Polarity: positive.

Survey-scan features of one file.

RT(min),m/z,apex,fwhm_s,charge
5.53,100.509,1.4e1,8,-
5.53,588.085,1.0e1,3,-
5.56,115.963,1.5e1,5,-
5.57,835.251,1.7e1,6,-
5.58,110.018,2.7e1,14,-
5.59,145.926,1.1e1,4,-
5.60,149.951,1.0e1,7,-
5.61,117.956,9.8e0,3,-
5.61,143.032,7.1e0,4,-
5.63,112.960,1.7e1,5,-
5.63,114.968,1.0e1,7,-
5.65,719.209,4.7e1,3,-
5.65,145.932,1.6e1,14,-
5.66,186.959,3.2e1,4,-
5.66,102.013,1.5e1,7,-
5.66,208.939,7.1e0,6,-
5.67,114.964,1.0e1,3,-
5.70,236.931,6.1e0,8,-
5.71,112.015,2.7e1,10,-
5.71,171.989,1.3e1,10,-
5.72,158.002,3.3e1,29,-
5.73,100.507,1.7e1,7,-
5.73,143.039,7.2e0,4,-
5.73,130.008,2.0e1,5,-
5.73,692.203,1.7e1,4,-
5.73,182.961,8.1e0,5,-
5.73,102.086,5.5e0,4,-
5.74,771.212,3.1e1,6,-
5.75,773.219,1.2e1,5,-
5.76,579.143,3.4e1,2,-
5.77,186.956,3.4e1,4,-
5.79,429.990,1.2e1,3,-
5.79,467.052,1.1e1,4,-
5.80,331.080,4.8e1,3,-
5.81,102.094,1.5e1,7,-
5.82,159.961,1.5e1,5,-
5.83,580.143,3.3e1,4,-
5.84,145.926,1.0e1,3,-
5.84,149.958,8.1e0,4,-
5.84,186.958,3.8e1,5,-
5.84,156.960,9.1e0,6,-
5.84,360.146,8.1e0,3,-
5.85,141.961,5.4e1,20,-
5.85,169.973,1.6e1,5,-
5.86,130.007,1.4e1,11,-
5.89,1479.019,6.3e0,6,-
5.90,112.016,2.7e1,12,-
5.91,209.000,9.1e0,3,-
5.93,158.006,3.0e1,7,-
5.93,143.036,9.1e0,7,-
5.93,236.959,5.7e0,4,-
5.94,121.029,1.7e1,3,-
5.94,112.961,1.4e1,8,-
5.96,1285.930,1.4e1,5,-
5.96,117.934,1.0e1,5,-
5.96,1279.599,9.2e0,4,-
5.98,102.091,1.4e1,3,-
5.98,982.954,1.0e1,6,-
5.99,1707.646,1.7e1,5,-
5.99,149.954,1.1e1,5,-
5.99,102.018,1.0e1,3,-
6.02,130.010,1.9e1,4,-
6.02,171.991,1.4e1,4,-
6.02,102.014,1.3e1,4,-
6.03,154.994,1.9e1,4,-
6.03,117.959,7.1e0,3,-
6.04,158.000,3.3e1,3,-
6.04,102.085,6.5e0,4,-
6.05,699.170,4.5e1,4,-
6.05,997.300,6.1e0,3,-
6.06,130.970,5.2e1,3,-
6.06,100.508,1.6e1,12,-
6.07,775.192,4.4e1,5,-
6.08,111.985,2.4e1,12,-
6.08,469.110,2.0e1,4,-
6.09,659.188,3.3e1,4,-
6.09,145.930,1.5e1,8,-
6.09,111.520,8.1e0,5,-
6.10,184.971,9.5e0,2,-
6.10,672.165,7.1e0,5,-
6.12,112.015,2.9e1,8,-
6.12,143.959,8.1e0,7,-
6.13,159.973,1.0e1,3,-
6.14,114.968,1.5e1,4,-
6.15,110.017,2.0e1,13,-
6.15,130.006,1.2e1,5,-
6.17,158.005,3.1e1,7,-
6.17,690.196,2.8e1,6,-
6.18,176.971,6.1e0,4,-
6.19,139.022,7.1e0,5,-
6.21,112.957,1.8e1,3,-
6.22,186.958,4.9e1,35,-
6.22,159.967,1.3e1,9,-
6.22,102.088,7.1e0,4,-
6.23,342.314,3.2e1,3,-
6.23,130.014,1.4e1,5,-
6.23,241.883,1.0e1,6,-
6.23,100.015,6.1e0,4,-
6.25,145.931,9.1e0,3,-
6.25,643.157,7.1e0,4,-
6.26,117.946,7.1e0,5,-
6.27,115.966,1.9e1,14,-
6.27,102.092,1.4e1,18,-
6.27,111.519,9.1e0,6,-
6.28,110.020,1.8e1,10,-
6.29,690.209,1.9e1,3,-
6.30,143.039,1.0e1,5,-
6.32,112.960,1.5e1,5,-
6.33,130.008,1.4e1,3,-
6.33,159.962,1.1e1,5,-
6.37,137.990,6.1e0,4,-
6.38,143.035,7.1e0,3,-
6.39,117.961,1.1e1,6,-
6.40,158.002,3.5e1,9,-
6.40,139.021,6.1e0,8,-
6.42,110.018,2.5e1,30,-
6.42,111.521,1.1e1,12,-
6.44,141.002,1.0e1,5,-
6.44,111.982,2.2e1,4,-
6.44,102.012,1.2e1,8,-
6.44,241.885,1.0e1,7,-
6.45,100.510,1.2e1,4,-
6.47,169.978,1.3e1,6,-
6.47,126.953,7.1e0,5,-
6.48,102.094,8.1e0,15,-
6.48,127.966,6.1e0,4,-
6.49,729.194,1.9e1,3,-
6.49,201.005,1.1e1,3,-
6.49,269.140,9.1e0,4,-
6.49,420.078,6.3e0,5,-
6.50,149.956,6.1e0,4,-
6.51,182.972,1.2e1,4,-
6.53,114.967,1.2e1,5,-
6.53,100.010,6.2e0,6,-
6.55,112.016,3.3e1,7,-
6.56,158.002,3.4e1,21,-
6.57,112.019,2.8e1,4,-
6.57,169.982,1.7e1,2,-
6.57,699.184,6.1e0,5,-
6.60,140.990,6.7e0,4,-
6.62,201.006,8.1e0,4,-
6.63,567.312,6.1e0,3,-
6.65,186.959,4.2e1,3,-
6.65,159.967,1.5e1,13,-
6.65,142.956,7.1e0,4,-
6.67,143.045,8.1e0,4,-
6.67,147.969,6.1e0,4,-
6.68,212.167,1.0e1,4,-
6.71,111.980,2.2e1,8,-
6.71,130.009,2.0e1,20,-
6.72,186.958,4.4e1,9,-
6.72,114.968,1.4e1,3,-
6.72,201.009,8.3e0,3,-
6.73,102.012,1.5e1,6,-
6.74,112.018,2.8e1,5,-
6.74,159.115,8.9e0,5,-
6.75,112.015,2.8e1,12,-
6.76,241.882,1.3e1,5,-
6.76,111.517,1.1e1,8,-
6.77,113.014,9.1e0,3,-
6.78,100.509,1.9e1,9,-
6.78,171.997,1.5e1,4,-
6.78,100.009,5.1e0,5,-
6.79,100.506,1.7e1,5,-
6.79,149.954,8.1e0,15,-
6.80,169.977,2.5e1,11,-
6.81,145.926,1.7e1,4,-
6.81,102.090,9.1e0,5,-
6.82,143.040,1.1e1,3,-
6.85,236.946,6.2e0,4,-
6.85,1705.108,6.1e0,5,-
6.86,112.517,6.1e0,7,-
6.87,115.962,1.6e1,5,-
6.88,143.955,1.2e1,7,-
6.90,100.508,1.6e1,25,-
6.92,111.982,2.8e1,5,-
6.92,171.992,1.3e1,3,-
6.92,143.037,1.0e1,7,-
6.92,101.509,5.1e0,4,-
6.93,154.994,2.1e1,8,-
6.93,113.015,8.1e0,3,-
6.93,112.960,1.8e1,8,-
6.93,143.962,1.0e1,5,-
6.93,142.964,8.1e0,6,-
6.94,158.001,3.0e1,10,-
6.96,110.016,1.8e1,3,-
6.97,111.522,1.2e1,5,-
6.97,100.013,6.1e0,4,-
6.99,130.010,1.9e1,17,-
7.00,158.005,3.4e1,16,-
7.00,144.977,5.1e0,3,-
7.01,182.976,1.7e1,4,-
7.01,126.957,8.0e0,9,-
7.02,171.995,1.7e1,6,-
7.02,143.960,1.2e1,5,-
7.02,102.029,7.1e0,3,-
7.03,114.969,1.2e1,6,-
7.04,169.982,1.9e1,5,-
7.04,102.090,1.0e1,7,-
7.04,809.237,5.5e0,5,-
